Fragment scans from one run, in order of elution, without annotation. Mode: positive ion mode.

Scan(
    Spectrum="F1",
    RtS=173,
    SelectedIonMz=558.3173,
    peak_mz=[558.3152, 556.2723, 556.3329, 86.0935, 175.1189, 229.1567, 120.0786, 215.1352, 129.1034, 556.2102, 183.1506, 213.1249, 428.2150, 201.1226, 235.1087, 221.1244, 230.1389, 147.1132, 205.0966, 298.1676, 555.3137, 309.1260, 511.7562, 183.1088, 225.1204, 171.1159, 333.1756, 555.0973, 550.2782, 327.1690, 223.1149, 425.2067, 240.1299, 245.1863, 200.1400, 300.1481],
    int=[100, 47, 36, 34, 24, 18, 18, 17, 13, 12, 12, 12, 12, 11, 11, 11, 11, 11, 10, 10, 10, 10, 10, 9, 9, 9, 9, 9, 9, 8, 8, 8, 8, 8, 8, 8]
)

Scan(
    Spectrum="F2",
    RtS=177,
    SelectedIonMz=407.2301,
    peak_mz=[120.0792, 86.0937, 389.2140, 196.1403, 205.0955, 214.1540, 199.1790, 132.1023, 146.0988, 405.2080, 273.1644, 197.1421, 129.1012, 229.1194, 298.2010, 390.2056, 345.1855, 215.1354, 101.0695, 242.1538, 143.1164, 156.0824, 130.0868, 155.1186, 405.7264, 233.1622, 167.0876, 243.1365, 277.1199, 249.1177, 136.0744, 155.0982, 185.1265, 334.6938, 167.0768, 188.0620],
    int=[100, 96, 70, 67, 62, 55, 47, 47, 45, 37, 37, 36, 34, 34, 33, 33, 33, 33, 32, 31, 30, 29, 29, 29, 29, 27, 27, 27, 27, 26, 25, 25, 25, 25, 24, 24]
)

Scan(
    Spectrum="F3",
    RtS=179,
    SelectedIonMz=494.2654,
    peak_mz=[494.2715, 120.0792, 492.2718, 86.0929, 173.1262, 492.2351, 335.1708, 263.1399, 491.2683, 129.1021, 363.1689, 136.0732, 229.1535, 491.7591, 198.0852, 205.0993, 131.0815, 492.3334, 213.1510, 421.2360, 339.2003, 247.1298, 465.1871, 133.0632, 277.1489, 491.2045, 215.1372, 170.0926, 177.1053, 110.0687, 183.1532, 114.0636, 428.1847, 243.1339, 255.1518, 365.1808],
    int=[100, 78, 42, 35, 30, 30, 26, 26, 24, 22, 21, 20, 19, 18, 17, 16, 16, 15, 15, 15, 14, 13, 13, 12, 12, 12, 12, 11, 11, 11, 11, 11, 10, 10, 10, 10]
)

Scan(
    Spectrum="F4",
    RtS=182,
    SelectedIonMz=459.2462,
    peak_mz=[459.2499, 86.0938, 457.2771, 450.2413, 450.7420, 375.2368, 157.1307, 136.0726, 242.1516, 173.1302, 231.1693, 456.2617, 228.1363, 143.1142, 200.1362, 120.0810, 175.1207, 457.2234, 159.0882, 229.1221, 201.1209, 104.0521, 129.1051, 196.1444, 456.7474, 213.1556, 443.1855, 263.1223, 342.2044, 456.9460, 151.0678, 334.1736, 129.0619, 132.0778, 112.0862, 299.2077],
    int=[100, 36, 33, 31, 23, 22, 20, 20, 15, 15, 14, 13, 13, 12, 12, 11, 11, 11, 11, 11, 10, 10, 10, 10, 9, 9, 9, 9, 9, 9, 9, 9, 8, 8, 8, 8]
)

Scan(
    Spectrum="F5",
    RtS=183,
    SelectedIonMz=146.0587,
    peak_mz=[146.0590, 118.0630, 119.0664, 117.0595, 133.9684, 84.0447, 82.0617],
    int=[100, 41, 3, 2, 1, 1, 1]
)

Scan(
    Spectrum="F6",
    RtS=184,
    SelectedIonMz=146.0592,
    peak_mz=[146.0590, 118.0628, 118.0403, 122.0174, 123.9633, 91.0518, 130.0620, 141.0097, 84.9579, 130.0831, 117.0459, 131.9656, 119.0660],
    int=[100, 47, 4, 2, 2, 1, 1, 1, 1, 1, 1, 1, 1]
)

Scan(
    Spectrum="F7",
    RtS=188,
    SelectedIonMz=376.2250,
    peak_mz=[86.0952, 120.0778, 374.2134, 171.1126, 149.0574, 188.0733, 205.0993, 81.0645, 217.1330, 133.0845, 143.1163, 225.1570, 296.1622, 262.1583, 263.1403, 146.0613, 229.1517, 245.1248, 136.0768, 144.0950, 145.0624, 332.1768, 261.1666, 272.1848, 357.1411, 189.0955, 369.8527, 225.1011, 211.1532, 355.1981, 359.2179, 374.1068, 197.1275, 213.1218, 104.0529, 135.1206],
    int=[100, 97, 46, 45, 33, 33, 30, 30, 29, 28, 28, 28, 28, 28, 28, 27, 27, 27, 23, 23, 23, 23, 23, 23, 23, 22, 21, 20, 20, 19, 18, 18, 18, 18, 17, 17]
)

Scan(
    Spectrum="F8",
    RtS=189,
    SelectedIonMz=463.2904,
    peak_mz=[213.1601, 86.0941, 463.2920, 357.2106, 185.1647, 120.0804, 270.1078, 326.2441, 84.0774, 136.0739, 129.0995, 116.0690, 261.1579, 263.1383, 455.2369, 175.1187, 357.7122, 455.1858, 448.2579, 200.1384, 263.1657, 366.7025, 327.2406, 131.1154, 346.2221, 461.2002, 319.1715, 131.0882, 383.1882, 461.2504, 187.1431, 460.9329, 171.1096, 412.2572, 341.1574, 355.1969],
    int=[100, 88, 83, 56, 52, 40, 27, 25, 23, 21, 20, 17, 17, 16, 15, 14, 14, 14, 14, 13, 13, 13, 12, 12, 12, 12, 11, 11, 11, 11, 11, 11, 10, 10, 10, 10]
)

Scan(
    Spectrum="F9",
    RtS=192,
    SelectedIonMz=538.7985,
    peak_mz=[432.7251, 433.2264, 213.1587, 185.1632, 233.1263, 86.0946, 136.0737, 536.2877, 120.0800, 537.2924, 187.1442, 507.4919, 261.1232, 129.1026, 175.1177, 433.1687, 197.1266, 402.2164, 313.1573, 535.7821, 229.1561, 434.2202, 533.2787, 186.1725, 228.1355, 332.1582, 446.2115, 139.0822, 182.0878, 419.2478, 102.0574, 201.1273, 143.1162, 179.1181, 137.0799, 159.0893],
    int=[100, 35, 26, 25, 25, 18, 17, 14, 13, 13, 11, 10, 10, 9, 9, 8, 8, 8, 7, 7, 7, 7, 7, 6, 6, 6, 6, 6, 6, 6, 5, 5, 5, 5, 5, 5]
)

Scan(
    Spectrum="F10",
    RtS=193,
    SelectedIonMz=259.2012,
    peak_mz=[160.1319, 259.2032, 86.0938, 161.1331, 216.1481, 185.1629, 232.1002, 146.1178, 244.1299, 147.1239, 148.1098, 158.1230, 155.9635, 166.9769, 167.0265, 187.1520, 171.1183, 195.1189, 81.0283, 214.0984, 134.0923, 169.1411, 174.9072, 191.1068, 221.0999, 225.1138, 228.1781, 86.0757, 147.0773, 166.0699, 106.0674, 128.0362, 181.0504, 223.8750, 224.1098, 237.1065],
    int=[100, 91, 43, 21, 21, 19, 15, 14, 14, 12, 12, 12, 12, 12, 11, 11, 10, 10, 9, 9, 9, 9, 8, 8, 8, 8, 8, 8, 8, 8, 8, 8, 8, 8, 8, 8]
)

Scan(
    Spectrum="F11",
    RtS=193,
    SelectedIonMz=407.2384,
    peak_mz=[287.1986, 128.1052, 407.2398, 86.0945, 245.1906, 405.1948, 84.0775, 120.0775, 405.1599, 174.1082, 230.1405, 287.1323, 153.1016, 195.1540, 237.1227, 84.0412, 294.1884, 391.1190, 390.2313, 175.1183, 197.1323, 405.2271, 245.1315, 162.0595, 365.2714, 371.2330, 115.0842, 158.0591, 265.1811, 392.1321, 143.1203, 373.2366, 110.0661, 136.0724, 224.0944, 251.1452],
    int=[100, 95, 91, 41, 25, 25, 21, 17, 11, 11, 10, 10, 9, 9, 9, 9, 9, 9, 8, 8, 8, 8, 8, 8, 8, 8, 8, 8, 8, 8, 8, 8, 7, 7, 7, 7]
)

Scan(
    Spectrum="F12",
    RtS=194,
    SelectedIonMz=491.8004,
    peak_mz=[86.0942, 491.7953, 120.0791, 436.2797, 129.1044, 489.1685, 229.1221, 489.2341, 185.1638, 489.2921, 490.2735, 136.0743, 490.2305, 114.0534, 489.3325, 489.5857, 245.1273, 277.1832, 181.1017, 279.1507, 216.0939, 227.1086, 121.0828, 286.1411, 397.1949, 173.0933, 329.1837, 400.2028, 470.1879, 131.0839, 186.0969, 199.1759, 200.1391, 213.1617, 218.1049, 477.2513],
    int=[100, 50, 42, 28, 28, 26, 25, 24, 24, 22, 21, 21, 21, 21, 20, 20, 18, 18, 18, 17, 17, 17, 16, 16, 16, 16, 16, 16, 16, 15, 15, 15, 15, 15, 15, 15]
)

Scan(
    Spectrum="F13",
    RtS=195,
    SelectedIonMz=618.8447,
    peak_mz=[215.1382, 616.3661, 616.3243, 129.0998, 120.0793, 618.8371, 86.0924, 229.1181, 617.2963, 559.2041, 102.0526, 615.3359, 226.1559, 217.1423, 243.1271, 244.1268, 360.1629, 205.0954, 225.1047, 616.8314, 199.0713, 615.2911, 188.0725, 247.1146, 129.0642, 201.1229, 331.1707, 465.2234, 171.1137, 261.1064, 425.2337, 183.0771, 216.0989, 609.3270, 136.0760, 185.2216],
    int=[100, 36, 31, 25, 24, 22, 22, 18, 16, 15, 15, 14, 14, 13, 13, 13, 13, 13, 13, 13, 12, 12, 12, 12, 12, 12, 11, 11, 10, 10, 10, 10, 10, 10, 10, 10]
)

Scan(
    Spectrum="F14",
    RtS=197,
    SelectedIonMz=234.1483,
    peak_mz=[216.1388, 201.1144, 234.1515, 217.1398, 173.0806, 162.0531, 186.0906, 172.0753, 190.0517, 227.1185, 224.0800, 196.7960, 206.0359, 176.1238, 159.1037, 203.1200, 145.0322, 192.1253, 184.9143, 133.0930, 189.1120, 211.9810, 144.0426, 220.8000, 147.0650, 188.1006, 158.0945, 145.0863, 187.1632, 213.1131, 218.1474, 215.1332, 226.0698, 110.0704, 119.0833, 190.9415],
    int=[100, 60, 51, 25, 15, 13, 10, 9, 7, 6, 6, 6, 6, 5, 4, 4, 4, 4, 3, 3, 3, 3, 3, 3, 3, 3, 3, 3, 3, 3, 3, 3, 3, 3, 3, 3]
)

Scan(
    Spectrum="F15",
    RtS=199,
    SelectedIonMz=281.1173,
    peak_mz=[164.0721, 121.0630, 107.0491, 187.0759, 239.1003, 121.0873, 261.0378, 145.0635, 279.1142, 260.1297, 268.1666, 224.1547, 97.0643, 232.1302, 143.1158, 157.0977, 247.2194, 269.0146, 279.2181, 97.0274, 214.0652, 109.0982, 173.0969, 273.1691, 110.0727, 114.0668, 127.0352, 159.0828, 182.1150, 194.1162, 216.1033, 252.1476, 264.1174, 158.0995, 256.0781, 279.1950],
    int=[100, 84, 81, 79, 77, 75, 72, 67, 61, 60, 60, 58, 54, 54, 51, 51, 51, 51, 51, 49, 49, 47, 47, 47, 46, 46, 46, 46, 46, 46, 46, 46, 44, 42, 42, 42]
)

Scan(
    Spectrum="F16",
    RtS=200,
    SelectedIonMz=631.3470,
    peak_mz=[631.3519, 120.0780, 136.0758, 86.0922, 213.1596, 629.3621, 281.1100, 628.3448, 214.1683, 215.1384, 226.1196, 629.3207, 185.1612, 173.0923, 625.2855, 175.1187, 250.1324, 219.1463, 128.0671, 320.1612, 217.0981, 228.1416, 240.1033, 147.1144, 272.1653, 195.0860, 244.1648, 171.1142, 303.1483, 615.2856, 147.0430, 156.0755, 201.1250, 239.1051, 263.1028, 333.1767],
    int=[100, 39, 25, 24, 23, 23, 19, 19, 17, 17, 17, 17, 17, 16, 16, 16, 15, 14, 14, 13, 13, 13, 13, 13, 12, 12, 12, 12, 12, 12, 12, 12, 12, 12, 12, 12]
)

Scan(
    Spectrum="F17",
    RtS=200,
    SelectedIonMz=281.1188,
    peak_mz=[281.1155, 279.1496, 120.0788, 201.1358, 271.0416, 249.7732, 241.8691, 268.0951, 167.1454, 263.1011, 191.0037, 132.0492, 264.1616, 265.1412, 107.0444, 235.1128, 124.1212, 249.1234, 274.0676, 130.0894, 157.1001, 241.1475, 245.9249, 263.1398, 266.1224, 83.0841, 163.0485, 240.1106, 86.0906, 118.0812, 151.1534, 200.1251, 243.2098, 222.0894, 259.1480, 143.1053],
    int=[100, 37, 31, 25, 22, 21, 19, 18, 17, 17, 17, 16, 16, 16, 15, 15, 14, 14, 14, 14, 14, 14, 14, 14, 14, 13, 13, 13, 12, 12, 12, 12, 12, 12, 12, 11]
)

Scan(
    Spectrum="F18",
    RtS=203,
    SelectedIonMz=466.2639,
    peak_mz=[466.2630, 213.1595, 185.1653, 462.2508, 86.0948, 464.2287, 120.0806, 159.0900, 284.1970, 464.2780, 464.1483, 463.2640, 110.0697, 314.1808, 230.1249, 173.1298, 258.1266, 463.9306, 215.1078, 442.2799, 214.1665, 116.0672, 185.1279, 197.1153, 259.1229, 87.0992, 420.3001, 417.2475, 201.1253, 230.0810, 147.1138, 331.2091, 158.0907, 162.0895, 215.1367, 301.0889],
    int=[100, 68, 63, 50, 44, 30, 26, 25, 18, 16, 14, 13, 13, 13, 12, 12, 11, 11, 10, 10, 10, 10, 9, 9, 9, 9, 9, 9, 8, 8, 8, 8, 8, 8, 8, 8]
)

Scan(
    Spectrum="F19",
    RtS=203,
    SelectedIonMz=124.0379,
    peak_mz=[124.0376, 123.0530, 124.0925],
    int=[100, 26, 11]
)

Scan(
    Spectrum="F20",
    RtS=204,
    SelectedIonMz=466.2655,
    peak_mz=[466.2633, 185.1658, 213.1595, 462.2487, 159.0917, 86.0940, 284.1972, 232.1428, 120.0787, 130.0875, 132.0813, 464.2278, 227.1776, 258.1223, 463.2609, 360.1862, 158.0959, 233.1711, 272.1613, 213.1211, 327.1160, 457.7378, 104.0546, 237.1200, 389.1664, 177.1015, 215.1219, 247.1307, 315.1153, 136.0735, 237.0888, 459.2210, 271.1234, 463.7195, 116.0687, 187.1435],
    int=[100, 70, 45, 40, 29, 28, 24, 21, 19, 16, 16, 14, 12, 12, 11, 11, 10, 10, 10, 9, 9, 9, 9, 8, 8, 8, 8, 8, 8, 8, 8, 8, 8, 7, 7, 7]
)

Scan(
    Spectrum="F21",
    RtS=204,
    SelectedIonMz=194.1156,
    peak_mz=[194.1146, 135.0435, 183.1264, 172.1055, 160.0403, 148.9872, 117.0346, 175.0756, 169.9352, 89.0566, 133.0610, 184.0188, 190.9879, 109.9571, 153.0114, 179.0916],
    int=[100, 22, 17, 16, 13, 13, 11, 10, 10, 9, 9, 9, 8, 7, 7, 6]
)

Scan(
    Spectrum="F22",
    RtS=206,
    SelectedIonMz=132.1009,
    peak_mz=[86.0930, 132.1006, 113.9609, 99.0045, 88.0136, 112.0299, 90.9455, 106.0218, 104.0058, 114.0511],
    int=[100, 76, 20, 14, 13, 13, 13, 11, 9, 7]
)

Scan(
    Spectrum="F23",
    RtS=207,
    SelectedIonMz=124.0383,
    peak_mz=[124.0391, 113.0061, 84.9575, 78.0342],
    int=[100, 9, 9, 8]
)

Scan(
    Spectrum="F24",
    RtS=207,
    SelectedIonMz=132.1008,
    peak_mz=[86.0941, 132.0990, 113.9604, 87.0944, 109.0286, 114.9642, 121.9627, 122.0199],
    int=[100, 68, 41, 26, 17, 14, 12, 10]
)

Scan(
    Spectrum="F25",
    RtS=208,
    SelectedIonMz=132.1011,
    peak_mz=[132.1006, 86.0936, 107.0209, 104.0078, 113.9570],
    int=[100, 46, 10, 8, 7]
)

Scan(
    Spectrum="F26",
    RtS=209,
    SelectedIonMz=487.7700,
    peak_mz=[201.1221, 159.0910, 86.0935, 229.1177, 478.7667, 147.1147, 487.7663, 330.1663, 485.2819, 120.0783, 258.1447, 388.2597, 373.7131, 202.1262, 215.1411, 479.7693, 136.0745, 479.2704, 383.1949, 183.1135, 199.1787, 356.2210, 430.2549, 479.2107, 129.1005, 156.1034, 242.1528, 486.2514, 359.1712, 272.1722, 145.0988, 186.1258, 284.1598, 312.1550, 480.7471, 301.1569],
    int=[100, 56, 50, 45, 41, 35, 33, 24, 22, 19, 18, 16, 15, 14, 14, 14, 13, 13, 13, 13, 12, 12, 12, 12, 11, 11, 10, 10, 10, 10, 9, 9, 9, 8, 8, 8]
)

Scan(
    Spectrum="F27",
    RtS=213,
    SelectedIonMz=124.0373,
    peak_mz=[124.0380, 113.9643, 80.0479, 80.0601],
    int=[100, 6, 6, 5]
)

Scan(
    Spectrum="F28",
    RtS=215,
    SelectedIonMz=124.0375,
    peak_mz=[124.0381, 113.9642, 84.9560, 82.9425, 115.9482],
    int=[100, 6, 5, 5, 3]
)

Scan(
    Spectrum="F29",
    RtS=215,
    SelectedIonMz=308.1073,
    peak_mz=[130.0637, 308.1071, 131.0663, 291.2000, 111.0806, 275.1966, 107.0892, 273.1851, 195.1441, 295.1149, 301.1646, 97.0994, 120.0794, 202.0834, 213.0603, 121.0726, 233.1652, 271.1776, 97.0665, 188.0714, 243.2088, 95.0837, 133.0742, 225.1353, 246.1977, 289.1805, 298.1622, 154.0485, 166.1161, 167.1095, 175.1219, 253.7238, 285.1124, 256.0529, 293.0107, 123.0692],
    int=[100, 33, 10, 8, 6, 5, 4, 4, 4, 4, 4, 4, 4, 4, 4, 3, 3, 3, 3, 3, 3, 3, 3, 3, 3, 3, 3, 3, 3, 3, 3, 3, 3, 3, 3, 3]
)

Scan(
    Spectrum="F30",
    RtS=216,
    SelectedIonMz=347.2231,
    peak_mz=[164.0712, 345.6577, 161.1321, 151.1064, 213.1174, 307.2072, 345.2132, 222.0720, 271.1516, 347.2237, 223.0642, 237.1633, 205.0951, 336.1912, 107.0838, 250.1207, 262.0974, 311.1199, 230.1548, 310.0490, 340.6834, 95.0856, 152.0680, 300.0604, 329.2152, 154.0830, 209.1326, 221.1239, 273.0994, 286.1994, 324.2342, 328.7444, 198.0979, 266.2668, 86.0942, 273.1653],
    int=[100, 66, 62, 59, 54, 54, 54, 50, 50, 50, 46, 45, 39, 39, 38, 38, 38, 38, 37, 37, 37, 36, 36, 36, 36, 35, 35, 35, 35, 35, 35, 35, 34, 34, 33, 33]
)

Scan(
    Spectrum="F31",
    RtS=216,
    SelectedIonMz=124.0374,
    peak_mz=[124.0368, 80.0470, 113.9626],
    int=[100, 11, 11]
)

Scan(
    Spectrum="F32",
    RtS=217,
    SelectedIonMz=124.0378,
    peak_mz=[124.0366, 80.0475],
    int=[100, 6]
)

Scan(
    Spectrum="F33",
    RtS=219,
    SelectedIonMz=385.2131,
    peak_mz=[385.2131, 237.1586, 220.1326, 383.2044, 120.0787, 121.0642, 149.0564, 255.1076, 212.0930, 84.0775, 166.0877, 130.0872, 86.0931, 311.1696, 321.1731, 219.0672, 369.2289, 353.1151, 383.2533, 177.1001, 197.1297, 150.0601, 129.1041, 169.0916, 277.1577, 179.1417, 268.1316, 308.1952, 347.2036, 271.1481, 367.0569, 162.0899, 221.1394, 217.1970, 235.0638, 278.1795],
    int=[100, 77, 61, 23, 19, 18, 12, 8, 8, 7, 7, 7, 6, 6, 5, 5, 5, 5, 5, 5, 5, 4, 4, 4, 4, 4, 4, 4, 4, 4, 4, 4, 4, 4, 4, 4]
)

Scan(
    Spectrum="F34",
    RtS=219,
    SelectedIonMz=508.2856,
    peak_mz=[86.0933, 508.2829, 120.0790, 506.2893, 505.2960, 506.2252, 455.9326, 159.0756, 505.2540, 129.0994, 229.1351, 273.1329, 215.1428, 228.1156, 170.1134, 201.1227, 335.1770, 505.9834, 136.0721, 503.5984, 174.1282, 131.0786, 154.0708, 182.0845, 262.1566, 263.1411, 370.1765, 413.2178, 84.0779, 143.0880, 171.1136, 477.5423, 187.1413, 255.1712, 505.2092, 185.1194],
    int=[100, 91, 74, 42, 38, 31, 31, 29, 28, 27, 26, 25, 23, 22, 22, 22, 21, 21, 20, 20, 20, 19, 19, 19, 19, 19, 19, 19, 18, 18, 18, 18, 18, 18, 18, 18]
)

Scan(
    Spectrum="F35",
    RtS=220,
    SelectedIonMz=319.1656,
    peak_mz=[319.1667, 148.0745, 301.1522, 166.0875, 194.0807, 291.1702, 149.0778, 302.1559, 134.0574, 273.1636, 176.0762, 304.1097, 195.0868, 271.1459, 317.1545, 289.1604, 292.1329, 299.1344, 274.1681, 136.0757, 167.0891, 312.1837, 201.1573, 240.0546, 158.9481, 259.1585, 153.0431, 274.1998, 147.1060, 230.1215, 251.2715, 300.1359, 301.1203, 137.0400, 205.1005, 231.1150],
    int=[100, 98, 80, 69, 45, 24, 22, 21, 17, 15, 15, 13, 11, 10, 10, 10, 8, 8, 7, 7, 7, 7, 6, 6, 6, 6, 6, 6, 5, 5, 5, 5, 5, 5, 5, 5]
)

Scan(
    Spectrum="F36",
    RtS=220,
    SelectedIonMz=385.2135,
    peak_mz=[385.2140, 220.1327, 237.1578, 120.0774, 383.2008, 149.0575, 121.0666, 86.0935, 211.1473, 383.2457, 351.2361, 160.0939, 171.0780, 123.0785, 325.1795, 152.0685, 221.1402, 112.0864, 383.1103, 367.0954, 197.1226, 153.0548, 189.0957, 210.1922, 257.1367, 185.1333, 262.1299, 343.7509, 155.1070, 187.1001, 243.1048, 268.1231, 348.1577, 350.2139, 354.1269, 194.1634],
    int=[100, 75, 70, 19, 16, 15, 9, 9, 8, 8, 7, 6, 6, 5, 5, 5, 5, 4, 4, 4, 4, 4, 4, 4, 4, 4, 4, 4, 4, 4, 4, 4, 4, 4, 4, 4]
)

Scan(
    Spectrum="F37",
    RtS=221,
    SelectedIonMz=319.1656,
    peak_mz=[148.0753, 166.0844, 301.1555, 319.1667, 194.0814, 291.1721, 304.1203, 273.1603, 136.0732, 230.1202, 190.0844, 317.1936, 310.6648, 317.2285, 274.1614, 299.1295, 177.0855, 176.0684, 273.1223, 105.0685, 86.0945, 303.1750, 102.0574, 134.0579, 195.0767, 178.0850, 303.1591, 317.1516, 286.1011, 285.0818, 285.1365, 295.1272, 297.0299, 129.0725, 313.1557, 212.0893],
    int=[100, 94, 93, 83, 74, 43, 24, 22, 15, 15, 13, 13, 12, 12, 12, 12, 11, 11, 10, 10, 9, 9, 9, 9, 9, 9, 8, 8, 8, 7, 7, 7, 7, 6, 6, 6]
)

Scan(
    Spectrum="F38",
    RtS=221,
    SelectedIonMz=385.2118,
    peak_mz=[385.2133, 237.1585, 220.1333, 121.0667, 149.0562, 383.2049, 272.1062, 319.1662, 368.1979, 367.1589, 144.0764, 353.1339, 233.1255, 238.1621, 369.1798, 116.0676, 185.0891, 367.1332, 263.1703, 191.1249, 383.1737, 375.2277, 366.2760, 120.0801, 160.0486, 175.1169, 282.1068, 358.1758, 177.0636, 261.1496, 155.1050, 323.0872, 182.0548, 315.1950, 143.0684, 173.0835],
    int=[100, 36, 35, 22, 21, 18, 18, 17, 14, 13, 12, 12, 12, 12, 12, 11, 11, 11, 10, 10, 10, 9, 9, 9, 9, 9, 9, 9, 9, 9, 8, 8, 8, 8, 8, 8]
)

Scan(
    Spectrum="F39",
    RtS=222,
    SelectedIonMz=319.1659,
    peak_mz=[194.0815, 319.1670, 301.1552, 148.0728, 166.0862, 291.1682, 111.0793, 317.1708, 202.1168, 230.1181, 273.1584, 196.0967, 198.0796, 193.0960, 299.1021, 253.0796, 286.8422, 317.2112, 302.1576, 191.0683, 317.0551, 138.0925, 258.1586, 175.1055, 203.0907, 281.1051, 303.1886, 184.0098, 305.1230, 99.0781, 285.1522, 286.1123, 119.0831, 126.0900, 136.0757, 219.1198],
    int=[100, 74, 58, 56, 56, 20, 15, 15, 15, 15, 15, 13, 12, 12, 11, 10, 10, 10, 10, 10, 9, 9, 9, 9, 8, 8, 8, 8, 8, 8, 8, 8, 8, 8, 8, 8]
)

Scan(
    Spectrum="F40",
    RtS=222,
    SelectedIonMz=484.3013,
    peak_mz=[484.3057, 482.2751, 86.0943, 438.2838, 156.0790, 482.2154, 466.2015, 480.8867, 171.1135, 247.0861, 353.0682, 391.1708, 261.1638, 443.2247, 457.2742, 279.1372, 187.1114, 291.0897, 374.1680, 465.2492, 180.1504, 325.2595, 462.7655, 481.7709, 119.0862, 190.0867, 215.0636, 224.1268, 347.1531, 448.5427, 129.9052, 138.0511, 159.0913, 343.3988, 191.0977, 446.7487],
    int=[100, 15, 11, 10, 10, 9, 9, 8, 8, 7, 7, 7, 7, 7, 7, 6, 6, 6, 6, 6, 6, 6, 6, 6, 6, 6, 6, 6, 6, 6, 6, 6, 6, 6, 5, 5]
)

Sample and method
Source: Mus musculus
Acquired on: maXis
Preparation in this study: Extracts of mouse samples analysed by LC-MS on a maXis qTOF; extraction solvent blanks included.
Study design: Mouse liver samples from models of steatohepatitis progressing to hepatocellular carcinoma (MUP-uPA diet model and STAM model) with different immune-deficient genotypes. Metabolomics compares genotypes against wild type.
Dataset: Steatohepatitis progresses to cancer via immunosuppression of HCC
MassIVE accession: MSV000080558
